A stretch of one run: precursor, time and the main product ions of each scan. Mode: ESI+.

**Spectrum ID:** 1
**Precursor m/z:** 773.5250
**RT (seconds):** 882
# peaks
281.0599   100%
384.1747   54%
464.2977   97%
518.3324   89%
561.3607   74%
611.9083   51%
631.1121   69%
643.1532   51%
679.4877   60%
690.9452   60%
745.5014   69%
745.8339   77%
759.4700   51%
767.5153   69%
//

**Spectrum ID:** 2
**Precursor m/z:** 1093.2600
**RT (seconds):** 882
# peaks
104.1063   40%
258.1900   32%
591.0002   42%
916.6456   34%
1012.9765   100%
1051.9594   32%
//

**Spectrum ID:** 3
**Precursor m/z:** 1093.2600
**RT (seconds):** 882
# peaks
180.8981   8%
283.9762   4%
311.3301   7%
359.0037   4%
566.5205   4%
760.8207   7%
776.7753   11%
812.4461   5%
982.0782   4%
1048.7372   4%
1052.9764   13%
1053.6555   4%
1079.8650   5%
1093.2529   100%
//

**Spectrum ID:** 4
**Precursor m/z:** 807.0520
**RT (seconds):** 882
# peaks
173.1231   8%
198.1274   5%
229.1389   5%
376.9273   5%
503.3370   8%
524.2966   5%
540.3657   5%
550.4445   5%
628.3151   5%
653.3705   5%
658.4496   5%
677.4572   5%
688.4502   5%
722.9192   5%
763.8499   7%
801.4869   13%
803.8254   5%
807.0405   100%
//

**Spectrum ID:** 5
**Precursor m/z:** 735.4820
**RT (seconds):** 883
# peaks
233.1734   23%
312.1863   23%
439.2738   42%
447.2899   51%
527.8632   46%
528.0923   100%
550.5968   56%
585.1622   27%
597.6107   27%
606.9098   34%
652.9450   23%
673.5112   35%
694.4132   24%
718.7552   24%
723.6506   29%
//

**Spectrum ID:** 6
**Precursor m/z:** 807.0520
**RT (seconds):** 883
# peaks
219.0260   5%
233.1682   8%
238.1737   4%
281.2471   5%
302.2078   6%
363.2210   4%
381.9975   4%
429.2774   5%
439.3515   4%
513.2825   5%
581.4644   4%
619.4056   6%
623.4960   6%
666.4222   5%
680.9729   4%
719.6531   4%
739.5368   4%
779.8542   4%
807.0599   100%
//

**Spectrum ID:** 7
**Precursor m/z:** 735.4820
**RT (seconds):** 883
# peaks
136.8389   69%
173.1604   63%
274.2195   86%
321.2280   51%
399.9734   86%
437.2728   63%
482.9640   66%
511.1587   51%
679.5207   100%
695.4729   57%
699.5914   60%
707.1423   74%
712.4593   51%
725.1240   91%
//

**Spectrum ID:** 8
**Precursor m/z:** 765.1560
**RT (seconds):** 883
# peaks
127.0739   86%
217.0462   61%
245.0300   41%
313.1569   59%
408.7447   64%
429.3582   48%
464.3058   45%
503.4015   52%
569.3300   64%
595.2708   41%
598.3708   100%
644.0746   45%
662.9727   68%
674.4534   45%
705.2033   41%
713.4317   41%
720.2123   55%
736.4680   55%
760.4849   41%
//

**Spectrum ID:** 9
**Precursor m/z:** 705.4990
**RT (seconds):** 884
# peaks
83.0926   95%
173.1183   44%
176.1363   35%
194.1380   47%
215.1504   56%
220.1041   40%
458.3593   42%
463.1938   36%
474.8063   38%
475.0029   55%
485.3113   40%
519.3665   33%
521.4496   100%
531.4473   33%
546.6899   80%
571.1577   40%
592.1558   49%
608.4078   36%
649.8698   60%
663.4750   45%
664.4549   47%
691.5098   55%
693.4443   47%
//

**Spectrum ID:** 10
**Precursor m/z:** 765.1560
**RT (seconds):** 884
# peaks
283.1115   8%
337.3074   7%
358.9277   8%
359.0582   7%
366.1708   21%
423.2412   8%
491.1399   7%
495.4130   7%
500.2759   7%
553.8174   9%
619.2181   7%
655.4358   13%
680.5338   11%
682.2507   7%
682.9443   7%
736.3649   7%
765.1468   100%
//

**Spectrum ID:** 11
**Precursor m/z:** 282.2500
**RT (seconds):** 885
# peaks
92.0525   100%
106.0709   77%
134.0975   68%
179.0722   90%
210.0950   58%
211.1481   61%
239.0666   65%
265.0183   65%
265.1076   71%
268.0747   65%
//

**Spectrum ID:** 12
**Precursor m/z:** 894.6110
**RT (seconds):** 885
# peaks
209.0368   14%
233.1695   5%
341.2738   5%
555.3153   4%
577.0717   5%
672.8339   5%
696.3517   6%
768.6730   8%
858.6231   4%
872.9136   5%
877.5451   11%
894.6078   100%
//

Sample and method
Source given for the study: cover crops
Preparation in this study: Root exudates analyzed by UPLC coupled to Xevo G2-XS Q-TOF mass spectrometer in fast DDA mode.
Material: root exudate
Data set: CoverCrop RootExudates LCMS/MS DDA
Tags: cover crops
